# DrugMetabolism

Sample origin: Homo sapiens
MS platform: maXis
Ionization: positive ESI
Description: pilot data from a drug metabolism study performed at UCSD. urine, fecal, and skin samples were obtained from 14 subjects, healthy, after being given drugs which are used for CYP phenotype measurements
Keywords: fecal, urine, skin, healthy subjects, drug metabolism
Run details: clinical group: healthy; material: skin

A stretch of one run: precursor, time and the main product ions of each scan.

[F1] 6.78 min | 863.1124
{101.092, 37} {117.088, 56} {157.103, 27} {175.131, 70} {186.123, 83} {215.145, 80} {233.174, 26} {244.167, 100} {273.186, 87} {302.209, 67} {331.228, 41} {360.250, 30} {389.258, 31} {447.295, 43} {505.337, 36} {563.378, 43} {621.420, 49} {679.458, 50} {737.502, 45} {795.541, 29} {859.076, 29} {859.581, 28}

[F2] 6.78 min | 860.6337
{117.088, 55} {157.121, 48} {175.132, 54} {186.122, 87} {215.143, 100} {233.175, 48} {244.164, 92} {273.187, 94} {302.208, 65} {331.229, 47} {360.249, 39} {389.253, 47} {447.292, 54} {505.336, 59} {563.380, 54} {621.421, 71} {679.457, 57} {737.500, 68} {795.540, 31} {853.589, 31} {858.575, 62} {859.078, 52}

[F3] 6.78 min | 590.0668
{99.073, 7} {108.084, 6} {115.071, 4} {117.085, 16} {134.026, 4} {155.075, 13} {166.126, 6} {175.132, 6} {193.768, 5} {232.112, 7} {233.107, 4} {233.171, 9} {261.138, 11} {290.158, 4} {328.187, 6} {387.222, 4} {438.802, 4} {587.054, 9} {587.440, 7} {587.550, 4} {588.050, 4} {590.066, 100}

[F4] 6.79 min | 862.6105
{101.092, 32} {117.088, 54} {157.103, 25} {157.120, 22} {175.132, 62} {186.123, 94} {215.144, 71} {233.174, 37} {244.167, 100} {273.186, 91} {302.209, 49} {302.709, 29} {331.231, 41} {360.250, 27} {389.258, 31} {447.294, 41} {505.337, 34} {563.378, 32} {621.420, 42} {679.458, 42} {737.500, 25} {795.545, 26}

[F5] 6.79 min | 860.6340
{117.087, 71} {157.102, 42} {157.120, 43} {175.132, 78} {186.123, 82} {215.145, 76} {233.175, 52} {244.165, 93} {273.188, 100} {302.208, 76} {331.223, 41} {360.252, 37} {389.255, 51} {447.295, 79} {505.334, 54} {563.376, 60} {621.417, 59} {679.462, 60} {737.502, 49} {795.540, 50} {858.578, 61} {859.082, 36}

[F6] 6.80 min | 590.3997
{99.076, 14} {108.082, 7} {117.090, 5} {155.075, 5} {174.068, 9} {175.090, 6} {175.131, 7} {185.118, 4} {203.092, 5} {204.089, 5} {217.170, 4} {233.113, 10} {233.174, 6} {262.138, 7} {306.207, 7} {383.303, 5} {386.728, 4} {465.252, 4} {545.365, 5} {569.567, 4} {587.461, 4} {590.398, 100}

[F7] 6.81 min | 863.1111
{99.077, 36} {101.093, 27} {117.088, 60} {157.102, 32} {157.120, 28} {175.130, 50} {186.123, 79} {215.145, 86} {233.175, 42} {244.166, 86} {273.187, 100} {302.208, 70} {331.228, 54} {360.251, 33} {389.253, 37} {447.292, 38} {505.336, 32} {563.377, 34} {621.417, 36} {679.458, 47} {737.501, 38} {795.535, 31}

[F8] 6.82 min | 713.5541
{108.080, 4} {117.093, 3} {123.073, 4} {157.123, 5} {174.156, 3} {183.044, 4} {209.147, 3} {257.228, 3} {293.182, 3} {339.266, 5} {366.139, 5} {368.343, 3} {375.353, 3} {390.194, 4} {411.305, 3} {428.308, 3} {523.563, 3} {563.381, 3} {710.508, 3} {711.155, 3} {711.547, 9} {713.556, 100}

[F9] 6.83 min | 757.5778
{117.086, 17} {157.107, 8} {166.124, 14} {186.123, 11} {227.201, 8} {228.207, 8} {233.172, 13} {267.180, 9} {337.099, 8} {387.245, 7} {409.266, 7} {438.289, 9} {447.303, 8} {496.326, 9} {496.834, 12} {525.347, 7} {612.923, 9} {640.732, 7} {753.610, 8} {754.627, 9} {755.035, 7} {757.579, 100}

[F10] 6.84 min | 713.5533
{108.083, 2} {132.098, 2} {189.160, 3} {195.004, 3} {210.083, 3} {233.176, 3} {305.096, 2} {409.326, 4} {450.258, 3} {456.763, 3} {488.407, 3} {563.382, 2} {599.211, 3} {651.040, 3} {679.448, 3} {695.664, 3} {709.605, 5} {710.486, 3} {710.567, 3} {711.311, 3} {711.545, 7} {713.553, 100}

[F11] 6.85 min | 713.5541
{99.075, 3} {101.091, 3} {115.069, 3} {117.084, 3} {186.145, 2} {208.095, 2} {215.148, 3} {233.174, 4} {313.202, 2} {366.141, 4} {371.213, 2} {522.169, 2} {624.476, 2} {655.074, 3} {697.191, 2} {709.544, 3} {710.461, 2} {710.793, 2} {711.436, 3} {711.557, 4} {711.592, 4} {713.552, 100}

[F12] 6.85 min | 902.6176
{99.077, 6} {101.070, 4} {117.089, 3} {157.121, 5} {186.132, 5} {227.911, 4} {233.173, 5} {273.194, 4} {301.204, 4} {424.294, 4} {465.363, 4} {561.378, 3} {619.402, 3} {737.519, 4} {855.597, 3} {864.933, 4} {898.891, 4} {899.589, 4} {899.640, 6} {900.159, 5} {900.634, 11} {902.617, 100}

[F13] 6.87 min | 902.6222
{99.084, 3} {157.120, 3} {175.129, 4} {186.124, 5} {244.165, 3} {445.290, 2} {448.299, 4} {505.337, 5} {621.421, 4} {737.499, 4} {795.549, 5} {849.899, 3} {851.555, 3} {873.605, 2} {873.652, 3} {899.135, 4} {899.816, 3} {899.972, 3} {900.140, 10} {900.636, 15} {901.094, 2} {902.620, 100}

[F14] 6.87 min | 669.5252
{117.091, 5} {125.000, 3} {137.104, 3} {165.051, 3} {215.093, 3} {228.178, 3} {279.119, 3} {309.284, 3} {323.146, 2} {325.196, 4} {339.233, 4} {365.135, 17} {366.142, 3} {507.415, 5} {508.421, 2} {575.384, 3} {585.414, 3} {666.539, 6} {666.589, 4} {666.633, 4} {667.504, 7} {669.524, 100}

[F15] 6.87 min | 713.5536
{81.033, 3} {117.047, 4} {117.082, 3} {159.114, 3} {187.102, 3} {244.163, 3} {255.155, 3} {271.151, 3} {277.059, 3} {295.057, 4} {315.129, 3} {355.157, 3} {366.098, 3} {371.240, 4} {397.118, 3} {408.256, 3} {498.282, 3} {505.350, 3} {697.177, 3} {711.003, 4} {711.593, 12} {713.551, 100}

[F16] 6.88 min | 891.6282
{101.093, 40} {115.072, 45} {117.089, 67} {175.131, 92} {186.121, 42} {206.140, 31} {215.146, 62} {233.174, 36} {243.158, 44} {244.167, 75} {273.186, 80} {302.208, 51} {360.248, 44} {505.341, 43} {563.377, 46} {621.410, 38} {679.455, 46} {737.497, 42} {853.589, 31} {887.600, 68} {888.099, 100} {888.609, 62}

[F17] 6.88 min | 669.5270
{179.150, 2} {191.101, 3} {209.117, 2} {213.142, 3} {233.161, 7} {234.181, 3} {249.182, 2} {325.198, 2} {339.234, 7} {340.233, 3} {359.158, 2} {365.139, 17} {384.382, 2} {411.360, 2} {413.315, 3} {507.418, 3} {508.407, 4} {651.519, 2} {666.219, 2} {667.523, 9} {667.610, 3} {669.526, 100}

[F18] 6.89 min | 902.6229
{157.120, 2} {175.130, 2} {215.143, 2} {244.154, 2} {389.254, 2} {447.302, 2} {448.302, 1} {505.333, 1} {506.331, 1} {561.361, 1} {563.378, 2} {621.419, 2} {679.477, 2} {737.494, 2} {737.532, 2} {738.491, 1} {899.149, 2} {899.631, 3} {899.961, 1} {900.148, 6} {900.642, 12} {902.621, 100}

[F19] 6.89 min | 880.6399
{87.038, 38} {99.076, 34} {101.092, 15} {108.082, 51} {115.072, 36} {117.087, 62} {137.104, 36} {157.122, 23} {166.124, 36} {175.130, 65} {195.149, 32} {204.148, 28} {217.106, 29} {224.170, 21} {233.176, 100} {262.196, 35} {291.216, 26} {291.717, 31} {320.241, 27} {349.257, 15} {425.312, 27} {483.356, 16}

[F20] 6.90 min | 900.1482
{99.076, 54} {117.086, 39} {157.110, 30} {175.133, 87} {186.123, 24} {243.157, 46} {272.187, 23} {302.208, 34} {313.191, 24} {389.250, 28} {395.280, 23} {416.315, 22} {447.296, 39} {503.329, 48} {505.336, 46} {562.355, 25} {563.370, 27} {679.462, 70} {737.500, 26} {853.577, 32} {897.636, 29} {900.140, 100}

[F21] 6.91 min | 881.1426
{87.040, 11} {99.077, 23} {101.092, 43} {108.082, 31} {115.071, 19} {117.089, 71} {137.105, 32} {157.120, 39} {166.127, 23} {175.132, 87} {195.149, 14} {204.154, 33} {233.174, 100} {234.175, 13} {262.197, 58} {291.216, 67} {292.219, 11} {320.239, 11} {320.740, 15} {349.247, 11} {407.296, 13} {425.315, 15}

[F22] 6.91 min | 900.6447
{87.040, 21} {99.076, 11} {117.088, 34} {157.121, 13} {175.131, 29} {233.181, 12} {264.182, 18} {302.222, 18} {313.202, 12} {389.276, 21} {447.292, 21} {505.337, 15} {563.385, 24} {621.417, 21} {677.442, 13} {679.465, 35} {737.503, 14} {795.535, 31} {853.592, 18} {894.803, 12} {899.136, 41} {900.648, 100}

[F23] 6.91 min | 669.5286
{101.095, 2} {229.195, 2} {261.116, 2} {270.017, 2} {283.261, 2} {316.105, 2} {325.202, 3} {326.202, 2} {337.105, 2} {339.233, 6} {340.236, 2} {358.273, 2} {362.933, 2} {365.134, 5} {366.142, 3} {387.251, 2} {401.185, 2} {415.215, 2} {507.413, 4} {654.493, 2} {667.402, 3} {669.527, 100}

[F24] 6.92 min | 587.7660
{87.040, 16} {99.078, 9} {101.094, 14} {108.083, 76} {115.071, 21} {117.088, 100} {118.093, 15} {137.105, 45} {157.117, 12} {158.128, 7} {166.127, 22} {173.119, 10} {175.131, 72} {195.145, 9} {233.176, 44} {291.213, 7} {309.222, 8} {367.273, 14} {425.315, 9} {483.352, 7} {558.023, 26} {586.048, 37}

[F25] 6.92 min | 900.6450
{87.038, 14} {101.090, 22} {156.097, 14} {157.101, 15} {157.122, 22} {175.136, 14} {186.127, 21} {215.150, 22} {264.179, 18} {273.181, 16} {293.202, 14} {302.205, 17} {360.256, 16} {389.252, 31} {447.296, 23} {448.299, 14} {503.322, 14} {563.377, 32} {621.411, 43} {737.506, 49} {795.544, 28} {900.642, 100}

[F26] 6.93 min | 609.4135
{81.065, 7} {117.086, 6} {186.120, 7} {204.155, 6} {213.122, 10} {215.142, 13} {221.117, 6} {232.115, 8} {232.812, 6} {249.066, 6} {267.186, 6} {285.249, 7} {323.185, 6} {328.181, 7} {389.249, 8} {447.281, 9} {467.308, 10} {584.553, 7} {606.427, 6} {607.487, 11} {607.529, 7} {609.409, 100}

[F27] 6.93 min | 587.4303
{79.061, 8} {87.041, 25} {99.076, 32} {101.095, 11} {108.082, 100} {115.075, 12} {117.088, 89} {118.093, 11} {137.105, 27} {157.121, 25} {159.139, 10} {166.126, 35} {173.115, 10} {175.131, 62} {195.148, 10} {204.155, 14} {233.175, 38} {234.179, 8} {291.214, 8} {367.270, 8} {425.312, 10} {558.018, 20}

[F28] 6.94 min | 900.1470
{117.088, 22} {157.106, 12} {157.116, 10} {159.132, 14} {186.122, 15} {206.137, 22} {233.174, 17} {244.166, 26} {302.212, 11} {389.238, 11} {447.293, 26} {505.344, 28} {563.377, 17} {564.376, 11} {621.422, 28} {679.458, 20} {737.496, 24} {738.504, 15} {795.551, 17} {796.535, 12} {897.659, 13} {900.144, 100}

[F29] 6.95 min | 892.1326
{99.077, 32} {101.092, 36} {117.088, 73} {157.121, 45} {175.131, 73} {186.123, 70} {206.139, 32} {215.144, 72} {233.174, 46} {244.166, 70} {273.188, 100} {302.210, 52} {331.227, 45} {360.252, 38} {389.255, 31} {447.294, 53} {505.339, 40} {563.374, 54} {621.416, 38} {679.460, 52} {737.500, 55} {795.542, 37}

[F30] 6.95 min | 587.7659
{79.061, 11} {87.039, 22} {99.077, 17} {101.091, 10} {108.082, 93} {115.073, 27} {117.088, 84} {137.106, 29} {159.135, 9} {166.127, 24} {175.132, 100} {176.136, 9} {204.153, 7} {233.173, 32} {234.178, 11} {262.197, 9} {291.216, 30} {309.227, 6} {367.274, 10} {425.309, 5} {558.020, 17} {586.029, 13}

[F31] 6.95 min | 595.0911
{87.039, 15} {108.083, 100} {115.072, 24} {117.085, 47} {137.103, 70} {157.099, 26} {157.123, 20} {175.130, 27} {185.119, 21} {186.123, 19} {195.149, 32} {204.151, 17} {215.152, 21} {233.174, 23} {259.850, 17} {273.195, 24} {291.221, 24} {389.245, 18} {447.288, 19} {505.332, 35} {563.366, 24} {564.381, 17}

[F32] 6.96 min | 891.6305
{99.076, 38} {101.092, 60} {117.087, 82} {157.102, 34} {157.120, 39} {175.132, 82} {186.124, 100} {215.145, 92} {233.174, 57} {244.166, 94} {273.188, 100} {302.207, 88} {331.230, 50} {360.249, 34} {389.262, 48} {447.300, 36} {563.381, 47} {621.421, 52} {679.457, 71} {737.497, 54} {795.540, 48} {888.105, 36}

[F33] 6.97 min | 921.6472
{99.077, 33} {117.086, 48} {157.122, 39} {175.133, 54} {186.123, 43} {215.147, 100} {244.166, 38} {273.187, 76} {291.218, 33} {302.208, 30} {331.221, 55} {360.249, 34} {389.252, 35} {418.292, 37} {447.296, 29} {505.342, 34} {563.381, 32} {621.418, 29} {679.455, 41} {737.501, 33} {795.546, 46} {853.577, 27}

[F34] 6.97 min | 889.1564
{99.076, 39} {101.094, 43} {117.089, 100} {157.102, 47} {157.121, 44} {175.131, 63} {186.124, 97} {215.144, 90} {233.175, 63} {244.166, 79} {273.187, 71} {302.207, 78} {331.230, 68} {389.252, 69} {447.294, 76} {505.335, 83} {563.375, 95} {621.418, 86} {679.461, 81} {737.503, 96} {795.544, 81} {853.583, 48}

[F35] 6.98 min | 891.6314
{99.077, 27} {101.092, 36} {115.072, 25} {117.087, 48} {157.120, 32} {159.137, 26} {175.132, 59} {186.123, 73} {215.145, 72} {233.175, 39} {244.166, 84} {273.188, 100} {302.209, 65} {331.228, 42} {389.254, 44} {447.298, 27} {505.338, 38} {563.378, 52} {621.419, 38} {679.459, 38} {737.500, 37} {795.541, 32}

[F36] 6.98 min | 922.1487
{101.093, 47} {117.089, 80} {157.121, 38} {175.133, 57} {215.145, 78} {233.172, 51} {244.165, 51} {273.187, 64} {302.212, 52} {331.732, 34} {360.752, 47} {389.256, 93} {418.291, 52} {447.302, 52} {505.334, 62} {563.376, 50} {621.421, 80} {679.458, 100} {737.497, 63} {795.544, 57} {853.584, 35} {911.614, 59}

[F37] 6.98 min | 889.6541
{99.077, 41} {117.088, 74} {157.120, 47} {175.131, 71} {186.122, 78} {206.139, 35} {215.144, 90} {233.175, 74} {244.165, 100} {273.188, 92} {302.208, 88} {331.228, 73} {360.247, 52} {389.253, 61} {447.302, 65} {505.337, 67} {563.376, 66} {621.414, 66} {679.457, 82} {737.501, 53} {795.537, 42} {853.576, 38}

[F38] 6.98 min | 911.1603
{87.040, 22} {101.092, 17} {115.075, 18} {117.088, 44} {137.106, 31} {157.114, 18} {166.129, 18} {175.132, 100} {233.173, 60} {262.192, 37} {271.198, 14} {291.216, 56} {291.718, 11} {292.218, 12} {320.239, 21} {349.259, 31} {367.265, 17} {425.305, 15} {523.376, 15} {880.636, 12} {908.604, 22} {909.611, 49}

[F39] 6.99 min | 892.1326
{99.077, 43} {101.093, 43} {115.073, 33} {117.088, 72} {157.103, 35} {157.118, 35} {175.131, 70} {186.123, 74} {215.145, 97} {233.174, 45} {244.167, 100} {273.187, 91} {302.208, 66} {331.229, 54} {389.255, 36} {447.295, 61} {505.338, 45} {563.377, 49} {621.418, 55} {679.460, 59} {737.504, 55} {795.545, 47}

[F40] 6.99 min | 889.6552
{99.076, 33} {101.092, 48} {117.088, 59} {157.122, 54} {175.131, 68} {186.122, 68} {206.138, 34} {215.145, 100} {233.176, 61} {244.168, 91} {273.187, 99} {302.208, 85} {331.229, 41} {360.248, 34} {389.256, 70} {447.296, 53} {505.343, 45} {563.376, 57} {621.420, 53} {679.460, 76} {737.501, 57} {795.538, 37}

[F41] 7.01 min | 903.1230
{101.092, 1} {117.089, 1} {175.129, 1} {186.124, 3} {206.140, 1} {215.146, 1} {244.165, 1} {313.196, 1} {360.756, 1} {563.381, 1} {621.422, 2} {622.427, 1} {679.458, 3} {680.472, 1} {737.517, 1} {795.543, 2} {853.587, 1} {892.127, 1} {900.142, 7} {900.644, 9} {901.147, 7} {903.124, 100}

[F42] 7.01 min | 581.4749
{83.046, 6} {95.083, 7} {123.115, 6} {135.120, 7} {139.106, 5} {157.120, 7} {189.162, 6} {197.074, 5} {238.971, 5} {249.190, 5} {281.245, 7} {283.257, 9} {293.210, 5} {351.181, 6} {411.362, 9} {413.169, 6} {450.439, 6} {475.980, 5} {558.014, 10} {563.514, 5} {579.534, 9} {581.476, 100}

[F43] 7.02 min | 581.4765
{88.068, 4} {95.072, 4} {105.026, 3} {124.082, 3} {137.092, 3} {139.064, 3} {184.047, 4} {215.138, 5} {299.255, 7} {311.319, 4} {312.299, 4} {334.029, 4} {337.106, 7} {399.245, 5} {411.368, 10} {412.368, 4} {518.047, 3} {541.303, 3} {558.026, 6} {579.355, 4} {579.501, 4} {581.477, 100}

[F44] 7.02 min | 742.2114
{87.040, 33} {99.080, 23} {108.082, 63} {115.074, 25} {117.089, 56} {137.102, 15} {157.123, 13} {166.124, 15} {173.119, 15} {175.132, 100} {195.151, 16} {233.175, 47} {262.195, 18} {314.318, 10} {321.240, 11} {338.123, 10} {407.312, 15} {411.360, 11} {433.309, 14} {456.282, 10} {739.601, 10} {739.652, 12}

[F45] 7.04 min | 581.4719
{110.102, 4} {133.980, 5} {143.056, 4} {189.108, 3} {203.093, 4} {207.126, 4} {263.238, 5} {309.268, 4} {407.748, 4} {411.359, 22} {412.371, 10} {425.737, 3} {497.270, 6} {503.141, 3} {518.058, 3} {558.001, 4} {558.080, 3} {578.353, 3} {578.485, 4} {579.345, 7} {579.582, 6} {581.475, 100}

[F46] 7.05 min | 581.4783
{125.079, 5} {189.107, 5} {209.861, 6} {225.049, 7} {228.032, 5} {262.253, 5} {266.988, 5} {271.245, 6} {297.278, 5} {365.162, 5} {395.373, 8} {411.365, 20} {412.367, 15} {461.281, 5} {510.259, 6} {544.521, 11} {558.014, 8} {558.065, 6} {579.381, 7} {579.466, 5} {579.507, 5} {581.476, 100}

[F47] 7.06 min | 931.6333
{81.025, 7} {115.070, 8} {117.096, 13} {159.136, 12} {177.113, 12} {217.179, 6} {223.062, 12} {273.189, 9} {287.183, 7} {355.068, 8} {452.078, 7} {457.291, 8} {536.979, 7} {551.082, 7} {679.450, 7} {795.550, 8} {903.125, 7} {927.233, 7} {928.169, 8} {928.636, 8} {929.158, 21} {931.636, 100}

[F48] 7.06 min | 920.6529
{108.083, 23} {157.120, 30} {175.130, 44} {185.117, 38} {186.124, 39} {215.145, 44} {233.173, 53} {235.161, 24} {244.165, 62} {272.181, 24} {302.204, 41} {331.231, 48} {349.253, 28} {360.750, 29} {563.383, 26} {735.475, 30} {737.499, 27} {892.119, 26} {916.619, 100} {917.122, 68} {917.624, 61} {918.621, 30}

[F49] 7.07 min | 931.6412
{177.116, 5} {215.143, 4} {247.051, 4} {281.217, 4} {292.924, 3} {329.910, 4} {349.251, 3} {360.243, 4} {361.252, 3} {389.257, 4} {421.951, 4} {447.293, 5} {563.370, 4} {647.349, 4} {677.439, 5} {679.449, 5} {917.154, 4} {920.320, 4} {928.662, 10} {929.191, 6} {929.659, 13} {931.637, 100}

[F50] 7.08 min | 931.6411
{117.088, 4} {157.115, 3} {163.074, 3} {175.129, 2} {186.125, 5} {215.145, 4} {216.164, 2} {233.176, 3} {273.192, 4} {283.263, 3} {301.201, 2} {302.196, 2} {309.275, 3} {505.721, 2} {621.415, 4} {737.509, 4} {854.622, 3} {927.650, 2} {928.666, 7} {929.165, 6} {929.663, 17} {931.637, 100}

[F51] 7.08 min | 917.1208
{81.026, 23} {99.078, 15} {117.089, 34} {157.121, 16} {159.134, 14} {175.136, 14} {186.125, 15} {195.149, 12} {233.176, 27} {244.164, 23} {270.706, 13} {273.188, 24} {389.255, 14} {505.338, 15} {563.380, 16} {677.444, 14} {679.463, 13} {735.484, 17} {737.516, 14} {795.545, 28} {914.636, 18} {917.121, 100}

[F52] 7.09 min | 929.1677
{117.086, 35} {185.108, 23} {186.126, 22} {194.059, 24} {206.129, 24} {310.294, 23} {314.190, 25} {331.738, 30} {446.125, 24} {485.331, 31} {505.342, 24} {531.335, 24} {563.381, 53} {621.420, 28} {668.360, 24} {679.472, 49} {738.504, 35} {782.836, 28} {796.560, 32} {853.562, 27} {881.259, 26} {929.163, 100}

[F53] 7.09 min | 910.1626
{87.038, 65} {99.077, 57} {101.092, 69} {108.083, 59} {115.073, 53} {117.089, 82} {137.105, 72} {157.123, 61} {159.135, 35} {166.127, 23} {175.133, 98} {195.146, 25} {229.141, 23} {231.160, 20} {233.176, 100} {262.197, 53} {291.217, 76} {316.209, 34} {320.244, 23} {349.250, 28} {349.270, 27} {483.353, 23}

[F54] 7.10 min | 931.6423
{81.028, 2} {175.126, 2} {186.123, 2} {233.156, 2} {300.059, 2} {331.221, 2} {387.232, 2} {389.245, 2} {447.298, 2} {505.368, 2} {506.338, 2} {621.428, 2} {679.462, 2} {737.507, 2} {853.583, 2} {854.622, 3} {921.152, 2} {928.160, 4} {928.660, 2} {929.170, 8} {929.665, 8} {931.641, 100}

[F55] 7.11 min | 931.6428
{99.077, 2} {101.094, 2} {117.088, 4} {175.127, 2} {186.121, 2} {206.143, 2} {215.149, 2} {273.188, 1} {360.253, 2} {389.245, 2} {447.285, 3} {505.336, 2} {563.379, 4} {679.466, 1} {795.538, 2} {853.578, 1} {912.637, 2} {928.158, 3} {928.669, 3} {929.160, 10} {929.666, 13} {931.645, 100}

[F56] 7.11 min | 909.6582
{99.076, 45} {101.094, 27} {108.080, 38} {115.073, 52} {117.087, 100} {137.104, 25} {157.122, 27} {166.128, 21} {175.131, 77} {195.145, 22} {204.153, 34} {215.166, 30} {224.167, 40} {233.173, 56} {234.177, 20} {253.185, 24} {262.193, 52} {291.216, 79} {320.242, 45} {349.257, 41} {425.316, 24} {737.502, 23}

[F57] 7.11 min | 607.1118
{87.039, 29} {99.077, 25} {101.093, 9} {108.082, 89} {115.075, 19} {117.088, 100} {166.125, 22} {175.131, 50} {176.133, 10} {193.772, 9} {204.153, 14} {205.044, 10} {224.165, 15} {227.202, 18} {228.198, 9} {233.173, 23} {283.085, 10} {291.218, 13} {327.338, 9} {425.316, 19} {529.417, 29} {604.457, 17}

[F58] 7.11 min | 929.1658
{99.078, 20} {117.087, 25} {157.121, 19} {175.129, 30} {185.114, 20} {186.117, 35} {215.144, 31} {233.173, 35} {234.173, 19} {360.238, 24} {387.232, 27} {388.772, 19} {417.183, 19} {447.293, 29} {505.338, 35} {563.375, 50} {621.419, 39} {677.436, 21} {737.514, 60} {738.506, 28} {873.732, 20} {929.164, 100}

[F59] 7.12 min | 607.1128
{87.040, 18} {99.075, 18} {100.081, 8} {108.082, 33} {115.070, 20} {117.088, 100} {137.103, 36} {157.119, 12} {159.122, 10} {166.127, 45} {175.131, 43} {204.178, 7} {215.164, 9} {227.200, 11} {233.176, 28} {262.194, 12} {291.218, 10} {366.133, 12} {411.371, 12} {425.334, 8} {483.350, 10} {605.562, 9}

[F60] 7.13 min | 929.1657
{117.090, 23} {175.133, 15} {215.142, 20} {233.174, 22} {244.164, 14} {273.193, 19} {302.205, 12} {322.221, 17} {331.230, 15} {349.255, 12} {360.249, 12} {505.334, 13} {563.367, 18} {564.380, 16} {621.419, 12} {622.438, 14} {737.518, 29} {854.574, 17} {911.642, 13} {926.695, 24} {927.189, 13} {929.172, 100}

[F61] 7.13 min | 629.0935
{99.076, 11} {101.091, 9} {117.088, 5} {150.138, 4} {167.131, 4} {175.130, 7} {193.769, 10} {233.111, 5} {249.061, 4} {261.135, 13} {283.267, 7} {328.678, 4} {337.096, 5} {357.707, 7} {563.371, 6} {621.040, 4} {625.510, 33} {625.717, 5} {625.935, 4} {626.034, 5} {626.506, 12} {629.093, 100}

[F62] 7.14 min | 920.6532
{99.075, 48} {117.089, 75} {157.120, 46} {175.130, 91} {186.125, 72} {215.145, 67} {233.176, 45} {244.166, 100} {273.186, 93} {302.210, 77} {331.226, 61} {389.273, 46} {505.336, 44} {563.376, 49} {621.420, 53} {679.458, 57} {737.506, 59} {795.540, 47} {853.579, 43} {916.623, 77} {917.119, 71} {917.622, 78}

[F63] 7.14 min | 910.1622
{99.074, 20} {101.091, 16} {108.082, 28} {115.072, 29} {117.087, 57} {137.103, 38} {157.120, 21} {159.138, 18} {166.127, 30} {175.132, 100} {176.136, 12} {204.155, 37} {231.157, 11} {233.175, 93} {262.194, 29} {291.216, 38} {291.719, 13} {320.238, 14} {321.242, 13} {349.260, 26} {483.360, 19} {541.393, 13}
